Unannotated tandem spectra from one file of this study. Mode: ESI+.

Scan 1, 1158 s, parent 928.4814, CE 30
84.0448 20
84.0812 27
86.0968 9
101.0713 4
102.0554 19
120.0812 28
129.1026 100
130.1059 6
173.1288 7
181.0610 5
199.0716 9
201.1237 6
216.0982 4
226.0826 26
244.0931 17
246.1815 20
252.0981 4
269.1248 6
276.1710 11
297.1196 12
349.1145 4
393.2500 6
412.1466 5
481.1672 5
499.1785 6

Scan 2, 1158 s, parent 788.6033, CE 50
70.0648 100
72.0805 10
83.0601 4
86.0962 13
110.0710 53
115.0864 5
155.0812 9
263.1388 7
310.1397 4
311.1341 4

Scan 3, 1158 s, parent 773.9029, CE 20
84.0447 8
102.0552 10
120.0810 8
129.1025 30
226.0824 21
244.0930 17
269.1248 6
297.1195 11
315.1299 4
393.2496 7
412.1459 5
499.1783 4
768.0636 6
768.2314 9
768.3990 11
768.5656 9
768.7332 6
770.9017 27
771.0681 73
771.2349 100
771.4016 88
771.5686 59
771.7355 37
771.9020 17
772.0693 6
773.9033 14

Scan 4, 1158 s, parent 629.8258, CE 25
70.0651 28
84.0443 7
84.0807 4
86.0964 15
101.0708 9
120.0807 10
129.1021 29
136.0757 9
141.1021 11
169.0970 6
173.1284 100
174.1317 8
201.1233 66
202.1268 6
218.1498 8
233.1284 18
261.1232 7
272.1602 16
331.2338 4
332.1602 4
584.6329 4
584.7994 7
584.9677 6
585.1358 5

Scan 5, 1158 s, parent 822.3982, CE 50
56.0501 13
60.0449 6
70.0657 62
74.0606 30
84.0450 49
84.0814 79
86.0970 32
91.0548 15
101.0715 21
102.0555 17
103.0548 6
112.0875 12
115.0871 12
116.0711 9
119.0497 9
120.0813 100
121.0846 9
129.1027 46
136.0762 76
137.0796 6
145.0976 33
158.0924 11
171.0769 12
173.0925 15
173.1291 9
175.1194 8
181.0976 5
183.1498 9
189.0875 7
211.1447 6
215.1143 5
221.1289 14
223.1083 6
232.1409 30
237.1352 8
247.1081 5

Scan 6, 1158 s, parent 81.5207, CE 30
53.0388 5
54.0340 5
56.9650 100

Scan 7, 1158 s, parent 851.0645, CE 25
56.0489 30
61.0100 6
69.0692 6
70.0645 44
86.0958 100
87.0991 5
104.0523 47
175.1184 10
185.0915 7
187.1436 45
197.1278 7
212.1025 18
213.0865 13
215.1385 55
216.1420 5
243.1332 7
269.1236 4
343.1429 8
344.1811 87
345.1842 13
385.1347 6
429.2699 8
457.2652 17
458.2676 4
471.1830 21
585.2644 13
585.7664 8

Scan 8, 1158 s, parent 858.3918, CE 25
56.0491 8
70.0648 23
86.0961 51
104.0525 11
120.0802 4
175.1186 10
187.1438 100
188.1471 8
197.1282 11
213.0866 5
215.1386 93
216.1422 8
221.1281 7
243.1338 8
326.1701 5
344.1812 95
345.1843 13
366.1630 5
429.2692 5
457.2646 7
479.2469 5
493.1646 5
585.2642 6

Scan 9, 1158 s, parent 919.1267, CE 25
86.0965 7
110.0714 13
172.0717 12
175.1190 12
231.0974 3
255.1091 5
273.1194 11
322.1875 29
323.1911 5
384.1518 8
451.2301 7
554.2567 3
555.2399 4
572.2662 4
580.2718 5
650.8177 10
651.3195 9
679.3310 7
679.8302 3
707.8391 6
708.3404 6
764.3807 6
764.8837 4
782.9077 4
785.4081 5
785.7435 6
786.0771 5
796.9061 8
797.4069 8
853.4462 4
862.4402 5
913.1232 5
913.4549 13
913.7890 10
914.1223 7
919.1266 100

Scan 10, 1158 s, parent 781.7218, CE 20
86.0928 2
102.0513 1
129.0987 1
143.1147 6
171.1096 6
184.0701 2
259.0899 1
300.1524 1
429.1962 1
725.0197 2
725.3532 2
725.6884 1
726.0203 1
746.7055 1
747.0421 1
753.0457 1
775.7180 2
776.0507 5
776.3830 4
776.7156 2
777.0487 1
781.7213 100

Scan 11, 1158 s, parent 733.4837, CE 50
70.0652 19
72.0806 4
80.9477 2
84.0442 4
84.0808 8
86.0965 8
110.0712 8
120.0804 4
129.1020 4
155.0815 2
184.0731 3
307.1621 2
344.2300 2
376.2203 5
380.2516 3
490.2888 5
492.3519 4
493.3559 2
602.3899 5
606.4206 4
715.4726 2
716.4565 2
733.4826 100

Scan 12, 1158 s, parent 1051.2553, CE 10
200.0981 1
217.0771 3
218.1089 9
274.1355 3
346.1680 3
361.1675 1
417.2053 4
1047.7509 2
1051.2552 100

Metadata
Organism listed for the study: Homo sapiens
Dataset: Recurrent unidentified spectra of human plasma (consensus spectra)
